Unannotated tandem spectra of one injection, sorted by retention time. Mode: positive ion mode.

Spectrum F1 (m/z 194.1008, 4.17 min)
Dominant [>60%]: m/z 176.9707 136.0738 158.9723
Major [25-60%]: m/z 166.0927 177.0349 177.0020 177.1243 165.0011

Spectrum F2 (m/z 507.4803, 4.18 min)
Dominant [>60%]: m/z 89.0586
Major [25-60%]: m/z 378.3707 133.0903 233.1225 165.0496 218.0983 444.8428 166.0279 345.3962 345.1520

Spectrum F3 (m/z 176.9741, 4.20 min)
Dominant [>60%]: m/z 171.8017

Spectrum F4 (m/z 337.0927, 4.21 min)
Dominant [>60%]: m/z 285.0807 238.1341 232.1019
Major [25-60%]: m/z 333.8819 312.9270 299.8979 335.2442 311.6845 248.9332 321.1570

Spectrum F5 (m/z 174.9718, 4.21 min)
Dominant [>60%]: m/z 156.9603
Major [25-60%]: m/z 157.1276 150.0422
Minor [5-25%]: m/z 148.0450 120.1085

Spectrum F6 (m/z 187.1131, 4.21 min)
Dominant [>60%]: m/z 116.9662 173.1159
Major [25-60%]: m/z 170.9613 161.1416
Minor [5-25%]: m/z 138.9244

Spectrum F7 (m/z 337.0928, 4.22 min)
Dominant [>60%]: m/z 335.2168 317.1856 159.0981 320.9533 305.1724 284.8926 264.8928
Major [25-60%]: m/z 212.2017 239.0944 224.9393

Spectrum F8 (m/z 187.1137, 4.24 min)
Dominant [>60%]: m/z 134.9404 165.1030
Major [25-60%]: m/z 181.9756 170.9617
Minor [5-25%]: m/z 146.1712

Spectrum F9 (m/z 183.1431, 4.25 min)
Dominant [>60%]: m/z 165.1378 138.1300
Major [25-60%]: m/z 111.1196 177.9774 112.1257 172.9572
Minor [5-25%]: m/z 146.9973 165.0041 123.0388 139.0715

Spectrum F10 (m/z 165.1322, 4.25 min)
Dominant [>60%]: m/z 138.1270
Major [25-60%]: m/z 111.1176 165.1348
Minor [5-25%]: m/z 82.0655 138.9896 125.9705 96.0800 97.0982 156.1412 93.0776

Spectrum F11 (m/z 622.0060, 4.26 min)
Dominant [>60%]: m/z 540.0059
Major [25-60%]: m/z 475.9908 393.9631 610.5337 413.9784 391.9699 233.0826 620.3254 430.2192 417.8712

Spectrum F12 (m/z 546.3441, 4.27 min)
Dominant [>60%]: m/z 424.8308 459.8406 251.0811 125.0912 215.1275 478.3640 357.1297 489.9264 526.5264 410.8296

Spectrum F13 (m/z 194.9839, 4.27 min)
Dominant [>60%]: m/z 176.9781 185.0646
Major [25-60%]: m/z 113.9606 160.9858 169.0700 101.0543 181.0006
Minor [5-25%]: m/z 177.2150 178.9568 177.0811

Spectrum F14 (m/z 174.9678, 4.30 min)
Dominant [>60%]: m/z 156.9726

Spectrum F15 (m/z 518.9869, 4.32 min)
Dominant [>60%]: m/z 507.4966 498.4769
Major [25-60%]: m/z 517.2081 133.0808 235.1486 412.7758 177.1114 435.2849 255.0318 323.8302

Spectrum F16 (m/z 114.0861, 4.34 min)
Dominant [>60%]: m/z 114.0909
Minor [5-25%]: m/z 114.1359

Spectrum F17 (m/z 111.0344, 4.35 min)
Dominant [>60%]: m/z 87.0050
Major [25-60%]: m/z 91.0245 90.0065
Minor [5-25%]: m/z 92.8961 94.9215

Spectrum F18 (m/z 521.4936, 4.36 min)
Dominant [>60%]: m/z 507.5079
Major [25-60%]: m/z 505.8330 259.1436 322.9238 506.4603
Minor [5-25%]: m/z 421.3446 277.0952 233.1594 324.8046 519.0019

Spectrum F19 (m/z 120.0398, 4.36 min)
Dominant [>60%]: m/z 84.9582
Major [25-60%]: m/z 100.0306

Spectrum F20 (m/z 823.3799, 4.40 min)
Dominant [>60%]: m/z 453.3339
Major [25-60%]: m/z 454.3405
Minor [5-25%]: m/z 647.3822 285.2224 648.3792
Trace [<5%]: m/z 435.3264 472.3463 455.3397 471.3434 277.1932

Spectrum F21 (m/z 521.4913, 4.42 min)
Dominant [>60%]: m/z 507.4988
Major [25-60%]: m/z 507.9994 479.5408 499.0057 518.3214 484.9980 498.4950
Minor [5-25%]: m/z 423.8924 395.4797 306.9626

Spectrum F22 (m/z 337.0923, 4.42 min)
Dominant [>60%]: m/z 110.0742 264.8654 321.2130 221.1142 290.8911 236.8827 335.1392 310.8765 186.0166 318.9492

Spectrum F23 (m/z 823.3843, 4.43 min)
Dominant [>60%]: m/z 453.3375
Minor [5-25%]: m/z 454.3395 647.3851 455.3408 471.3398 648.3892 189.1183 167.1153 117.0891 407.3304

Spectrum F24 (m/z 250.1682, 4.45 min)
Dominant [>60%]: m/z 162.9207 226.9663 236.9552 230.9317 146.9776 214.9219 95.0449 182.9358 176.9741 213.9173

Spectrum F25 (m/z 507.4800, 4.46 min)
Dominant [>60%]: m/z 498.4939 103.0769
Major [25-60%]: m/z 133.0851 117.0916 312.0464 80.0522 374.1991 504.9207 350.8765 317.1323

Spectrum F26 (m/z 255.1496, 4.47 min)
Dominant [>60%]: m/z 195.1358
Minor [5-25%]: m/z 199.0954 196.1405 209.1503 236.9497 205.9147 220.1188 151.1474 221.0974 125.1015

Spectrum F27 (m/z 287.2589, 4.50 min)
Dominant [>60%]: m/z 226.2157
Minor [5-25%]: m/z 270.2411 227.2195
Trace [<5%]: m/z 88.0727 271.2542

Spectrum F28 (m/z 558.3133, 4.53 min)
Dominant [>60%]: m/z 293.1427 425.1718 379.6982 339.7961 352.8637 499.2721 230.9239 133.1090 555.3081 133.0865

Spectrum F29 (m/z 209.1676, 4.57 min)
Dominant [>60%]: m/z 190.1080 114.1063
Major [25-60%]: m/z 130.0952 111.1161 130.9022 182.0868 144.1010 98.0622 162.0072 191.0831

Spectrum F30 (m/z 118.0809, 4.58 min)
Dominant [>60%]: m/z 100.9971
Major [25-60%]: m/z 113.9596

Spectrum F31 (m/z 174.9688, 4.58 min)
Dominant [>60%]: m/z 109.1025 163.0289
Minor [5-25%]: m/z 171.0602 141.9366

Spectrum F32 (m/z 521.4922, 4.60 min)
Dominant [>60%]: m/z 507.4968
Major [25-60%]: m/z 498.4910 498.9934
Minor [5-25%]: m/z 251.0876 457.8221 335.0618 147.0736 482.6586 497.4171 252.9064

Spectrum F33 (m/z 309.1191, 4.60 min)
Dominant [>60%]: m/z 279.9251 241.9421 224.8997 305.8943 186.9250 184.9422 250.1108 287.0623 300.9078 266.9365

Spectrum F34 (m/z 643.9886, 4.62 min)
Dominant [>60%]: m/z 415.2481 340.7502 365.2787 146.0995 577.6449 598.2608 87.0585 520.3314 517.3063 640.9796

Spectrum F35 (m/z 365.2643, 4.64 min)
Dominant [>60%]: m/z 240.2308
Major [25-60%]: m/z 188.0876 198.0931 308.2719 291.8848
Minor [5-25%]: m/z 251.8523 123.0443 345.2465 331.3797 325.9276

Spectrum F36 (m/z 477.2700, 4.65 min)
Dominant [>60%]: m/z 474.2785 103.0757
Major [25-60%]: m/z 180.1088 475.2943 216.1367 224.1862 400.3223 474.8610 294.8875 118.0920

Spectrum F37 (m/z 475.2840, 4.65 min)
Dominant [>60%]: m/z 147.1027 117.0893 103.0765
Major [25-60%]: m/z 165.0996 342.2043 391.0224 381.8634 351.8930 89.0575 372.8414

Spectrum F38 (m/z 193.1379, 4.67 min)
Dominant [>60%]: m/z 83.0722
Major [25-60%]: m/z 84.0781 176.9833 138.1262 82.0648 156.9605 174.9711
Minor [5-25%]: m/z 139.1329 111.0955 135.0449

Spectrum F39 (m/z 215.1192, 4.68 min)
Dominant [>60%]: m/z 105.0530
Minor [5-25%]: m/z 215.1231 123.0639 161.1340 156.0322
Trace [<5%]: m/z 193.9376

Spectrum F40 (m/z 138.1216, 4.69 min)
Dominant [>60%]: m/z 84.9600 102.9718 120.9786
Major [25-60%]: m/z 93.0686

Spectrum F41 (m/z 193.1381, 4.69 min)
Dominant [>60%]: m/z 83.0720 176.9785 174.9705
Major [25-60%]: m/z 135.0451 84.0808 175.9990
Minor [5-25%]: m/z 156.9579 92.9008 84.8901

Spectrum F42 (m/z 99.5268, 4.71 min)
Dominant [>60%]: m/z 88.0211
Major [25-60%]: m/z 79.0131
Minor [5-25%]: m/z 97.0253 96.0115

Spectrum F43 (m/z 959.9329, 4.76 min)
Dominant [>60%]: m/z 442.7491 956.6423 921.4015 566.6989 738.5865 740.2603 425.0457 892.9399 244.1179
Major [25-60%]: m/z 253.1277

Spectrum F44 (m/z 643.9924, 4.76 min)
Dominant [>60%]: m/z 133.0855 117.0882 350.1797
Major [25-60%]: m/z 311.1622 278.1089 327.1949 607.2881 265.1632 293.2098 596.7770

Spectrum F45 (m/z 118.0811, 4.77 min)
Dominant [>60%]: m/z 118.0843
Minor [5-25%]: m/z 89.0201

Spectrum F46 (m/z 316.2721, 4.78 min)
Dominant [>60%]: m/z 280.2635
Major [25-60%]: m/z 257.0753 278.2565 258.1106 299.1630 105.0300 123.1218 250.2585 281.2760
Minor [5-25%]: m/z 248.8704

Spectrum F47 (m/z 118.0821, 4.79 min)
Dominant [>60%]: m/z 118.0858
Minor [5-25%]: m/z 100.0174 100.9984

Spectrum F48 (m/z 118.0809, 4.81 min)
Dominant [>60%]: m/z 99.9471

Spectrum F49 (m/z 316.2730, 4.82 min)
Dominant [>60%]: m/z 280.2618
Minor [5-25%]: m/z 298.2738 281.2667 250.2526 197.1864
Trace [<5%]: m/z 214.2150 263.2393 260.2451

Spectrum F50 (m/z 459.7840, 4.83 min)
Dominant [>60%]: m/z 179.1126 103.0738 133.0862 89.0585 147.1006
Major [25-60%]: m/z 177.1120 117.0896 432.3036 239.1535 204.7730

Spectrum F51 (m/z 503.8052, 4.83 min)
Dominant [>60%]: m/z 133.0832 117.0911 103.0743 177.1127 89.0613
Major [25-60%]: m/z 498.4913 213.1065 368.8662 381.8438 192.1449

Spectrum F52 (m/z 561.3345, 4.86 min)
Dominant [>60%]: m/z 103.0738 117.0908 133.0846 147.1014
Major [25-60%]: m/z 177.1134 559.2983 159.0982 89.0578 327.1952 265.1595

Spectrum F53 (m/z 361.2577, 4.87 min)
Dominant [>60%]: m/z 226.2150
Minor [5-25%]: m/z 227.2175
Trace [<5%]: m/z 296.9007 226.2641

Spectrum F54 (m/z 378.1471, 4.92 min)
Dominant [>60%]: m/z 360.1529
Major [25-60%]: m/z 240.2301
Minor [5-25%]: m/z 360.1991 320.2067 133.0852 264.1042 233.8944 363.1357 370.0476 290.9381

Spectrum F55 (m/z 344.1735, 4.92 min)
Dominant [>60%]: m/z 226.2111 162.0179 303.1920
Major [25-60%]: m/z 131.0851 300.9133 324.3746 309.8952 122.1008 163.0258 162.0470

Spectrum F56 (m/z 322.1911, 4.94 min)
Dominant [>60%]: m/z 140.0370
Minor [5-25%]: m/z 141.0418 235.0855 213.0424 266.9245 204.9570 266.9578 272.8849 320.3047
Trace [<5%]: m/z 146.1593

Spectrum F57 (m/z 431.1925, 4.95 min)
Dominant [>60%]: m/z 133.0634 297.1313
Major [25-60%]: m/z 383.8524 428.9913 311.8890
Minor [5-25%]: m/z 271.0906 180.1373 394.8252 111.0392 371.2584

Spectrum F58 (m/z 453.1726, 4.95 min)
Dominant [>60%]: m/z 340.1888 312.8349 103.0743 207.0025 352.1639 95.0859 360.3805 400.8664 255.2501 428.8338

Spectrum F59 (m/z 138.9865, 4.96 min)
Dominant [>60%]: m/z 84.9595 120.9795
Major [25-60%]: m/z 102.9671
Minor [5-25%]: m/z 116.9300

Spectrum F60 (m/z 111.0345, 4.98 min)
Dominant [>60%]: m/z 88.0220 97.0272 100.0176
Major [25-60%]: m/z 79.0158 99.0097 100.0363 102.0359
Minor [5-25%]: m/z 88.0427 88.1250
Trace [<5%]: m/z 101.0325

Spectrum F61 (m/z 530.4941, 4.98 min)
Dominant [>60%]: m/z 89.0593 133.0848 221.1329 507.4961
Major [25-60%]: m/z 373.0596 484.2772 480.9825 177.1188 489.4905 376.0477

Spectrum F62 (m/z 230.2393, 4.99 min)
Dominant [>60%]: m/z 212.2365
Major [25-60%]: m/z 228.2729

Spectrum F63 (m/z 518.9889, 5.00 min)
Dominant [>60%]: m/z 507.4975 133.0834
Major [25-60%]: m/z 89.0557 102.0698 244.1249 479.8071 113.0586 378.7954 111.0718 221.1511

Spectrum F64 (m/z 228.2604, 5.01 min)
Dominant [>60%]: m/z 209.9544 224.9457 111.1167 209.1291

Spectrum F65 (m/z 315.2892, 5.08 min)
Dominant [>60%]: m/z 254.2462
Minor [5-25%]: m/z 298.2733 297.2931 161.9569 255.2551 222.1874 238.1289 275.1300 301.9468 186.9061

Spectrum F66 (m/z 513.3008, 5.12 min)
Dominant [>60%]: m/z 133.0846 89.0584 177.1112
Major [25-60%]: m/z 199.1232 265.1604 222.1373
Minor [5-25%]: m/z 115.0747 102.0667 175.0983 159.0980

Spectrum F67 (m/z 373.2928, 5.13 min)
Dominant [>60%]: m/z 254.2473
Minor [5-25%]: m/z 255.2509

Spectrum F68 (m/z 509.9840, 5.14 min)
Dominant [>60%]: m/z 133.0856 89.0583
Major [25-60%]: m/z 177.1126 507.5005 498.4928
Minor [5-25%]: m/z 103.0767 265.1680 350.9745 221.1377 449.2752

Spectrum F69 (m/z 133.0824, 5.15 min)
Dominant [>60%]: m/z 86.0953 133.0793 114.9612 97.9913

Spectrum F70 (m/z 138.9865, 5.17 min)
Dominant [>60%]: m/z 138.9890 120.9802
Major [25-60%]: m/z 102.9696 106.9978
Minor [5-25%]: m/z 101.9646 123.0870 84.9668 102.9908 119.9583

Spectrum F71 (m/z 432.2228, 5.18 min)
Dominant [>60%]: m/z 119.0856 415.2138
Major [25-60%]: m/z 135.0788 281.1369
Minor [5-25%]: m/z 416.2127 300.1128 282.1389 298.2701 129.0547 136.0840

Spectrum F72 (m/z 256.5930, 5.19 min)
Dominant [>60%]: m/z 254.0975 245.0923 135.0774
Major [25-60%]: m/z 236.0892 140.9876 178.0575 154.9967 142.9997 255.0662
Minor [5-25%]: m/z 207.9869

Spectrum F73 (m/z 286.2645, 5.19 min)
Dominant [>60%]: m/z 268.2644
Minor [5-25%]: m/z 269.2595 137.0030 228.0955 250.2513 195.0958 270.2616 249.1875 250.8917 246.9116

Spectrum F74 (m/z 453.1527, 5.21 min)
Dominant [>60%]: m/z 117.1012 147.1000 340.8375 391.2360 434.7792 393.7144 337.1268 434.8598 123.0426 323.8211

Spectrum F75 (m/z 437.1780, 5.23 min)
Dominant [>60%]: m/z 89.0590
Major [25-60%]: m/z 182.1274 412.2934 201.0489 233.0713 349.2056 117.0902 409.6608 313.1636 276.1698

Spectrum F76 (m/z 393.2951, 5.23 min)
Dominant [>60%]: m/z 335.3029 126.0549 290.2424
Major [25-60%]: m/z 268.2636 269.2658 313.6870 260.9130 262.2141 342.8238 123.1155

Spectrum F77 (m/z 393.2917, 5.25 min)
Dominant [>60%]: m/z 335.3021
Major [25-60%]: m/z 260.9781 339.2467 241.8788 338.1055 126.0488 357.9310 204.1007 117.0942 290.2459

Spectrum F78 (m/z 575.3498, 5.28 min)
Dominant [>60%]: m/z 117.0894 133.0871 177.1084 87.0434
Major [25-60%]: m/z 102.0694 175.1346 283.1738 573.3142 196.9003 134.0851

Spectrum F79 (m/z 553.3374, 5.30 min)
Dominant [>60%]: m/z 133.0834 89.0591 161.1143
Major [25-60%]: m/z 147.1020 527.7992 124.0800 131.0706 199.0946 221.1411 206.1506

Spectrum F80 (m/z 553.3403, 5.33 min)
Dominant [>60%]: m/z 133.0847
Major [25-60%]: m/z 177.1151 103.0788 221.1375
Minor [5-25%]: m/z 117.0844 173.1100 147.1021 550.3289 388.9077 124.0795

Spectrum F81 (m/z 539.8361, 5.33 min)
Dominant [>60%]: m/z 177.1097
Major [25-60%]: m/z 103.0763 133.0851 291.8620 199.0981 131.0697 518.9882
Minor [5-25%]: m/z 345.8137 221.1395 233.1688

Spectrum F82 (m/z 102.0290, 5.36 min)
Dominant [>60%]: m/z 100.0319
Major [25-60%]: m/z 88.0229 97.0291
Minor [5-25%]: m/z 96.9857 90.8729 84.9563

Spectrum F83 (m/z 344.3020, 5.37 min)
Dominant [>60%]: m/z 308.2949
Major [25-60%]: m/z 288.2652 309.2979 278.2863
Minor [5-25%]: m/z 290.2819 326.3045 279.8895 327.2870 310.2765 211.0595

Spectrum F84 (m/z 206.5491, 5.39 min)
Dominant [>60%]: m/z 105.0322
Major [25-60%]: m/z 197.0116
Minor [5-25%]: m/z 167.0567 105.0545 162.0028

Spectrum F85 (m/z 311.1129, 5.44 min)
Dominant [>60%]: m/z 142.9382 284.8930 186.9231 215.1081 99.0789
Major [25-60%]: m/z 309.1268 292.9338 234.8801 239.9367 173.1297

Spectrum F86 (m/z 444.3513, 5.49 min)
Dominant [>60%]: m/z 325.2714 199.1303 390.1824 205.1423
Major [25-60%]: m/z 399.8120 369.8906 103.0761 405.3488 183.1458 119.0725

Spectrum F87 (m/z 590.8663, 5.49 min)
Dominant [>60%]: m/z 117.0923
Major [25-60%]: m/z 133.0830 143.0884 205.1409 161.1168 570.9391 415.2472 562.3278 147.1021 313.8923

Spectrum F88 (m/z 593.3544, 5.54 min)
Dominant [>60%]: m/z 133.0849 164.1067 573.1451 177.1148 297.6836
Major [25-60%]: m/z 89.0623 569.2309 380.3871 425.2622 161.1227

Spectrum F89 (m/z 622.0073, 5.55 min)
Dominant [>60%]: m/z 540.0024 455.9872 146.0923 133.0875 603.0278
Major [25-60%]: m/z 225.9279 558.0099 87.0443 477.9878 229.9176

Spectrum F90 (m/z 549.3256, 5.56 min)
Dominant [>60%]: m/z 177.1135 117.0877 547.3541
Major [25-60%]: m/z 546.8608 133.0831 256.9386 325.8745 113.0570 315.1910 103.0785

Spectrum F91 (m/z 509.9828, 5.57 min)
Dominant [>60%]: m/z 507.4931 117.0918 147.1031 507.9982 187.1187 507.3400
Major [25-60%]: m/z 498.4832 312.1820 133.0817 404.9872

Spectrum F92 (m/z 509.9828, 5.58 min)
Dominant [>60%]: m/z 507.5045 498.4798
Major [25-60%]: m/z 459.2859 453.1597 177.1138 411.9249 451.5399 485.3557 133.0855 154.0665

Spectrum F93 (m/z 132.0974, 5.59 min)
Dominant [>60%]: m/z 99.5300 86.0964

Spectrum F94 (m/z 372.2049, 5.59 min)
Dominant [>60%]: m/z 162.0181
Major [25-60%]: m/z 268.2714 163.0182
Minor [5-25%]: m/z 354.1511 206.9138 162.0423 269.2522 331.2191 345.3810 260.1285

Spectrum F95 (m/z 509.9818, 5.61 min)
Dominant [>60%]: m/z 498.4941 507.4911
Major [25-60%]: m/z 147.1004 248.9252 477.0913 395.9930 446.6794 406.8197 89.0601 177.1117

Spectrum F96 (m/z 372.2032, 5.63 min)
Dominant [>60%]: m/z 162.0200
Minor [5-25%]: m/z 268.2564 289.1763 162.0442 351.1125 352.8961 254.2513 370.4081 247.8739 345.1863

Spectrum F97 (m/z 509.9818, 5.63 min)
Dominant [>60%]: m/z 507.4920 498.4984 147.1005 508.0059 89.0574
Major [25-60%]: m/z 113.1056 321.9308 148.1024 426.7840 499.9890

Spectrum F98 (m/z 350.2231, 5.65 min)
Dominant [>60%]: m/z 140.0366
Minor [5-25%]: m/z 141.0423 293.8717 339.8919 250.8828 321.9283 307.8917 338.9283 136.0660 301.1041

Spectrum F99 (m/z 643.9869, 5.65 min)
Dominant [>60%]: m/z 133.0868
Major [25-60%]: m/z 303.7813 641.9150 265.1623 177.1092 80.0524 365.3480 455.7607 289.1685 525.4655

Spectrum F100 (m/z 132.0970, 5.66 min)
Dominant [>60%]: m/z 86.0952 113.9611

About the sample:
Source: Homo sapiens
MS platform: maXis
Material: facial skin swab
Extract: ethanol-water 1:1
Clinical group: healthy
Method: C18 reverse phase, ESI positive, maXis
Data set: Shiseido skin samples
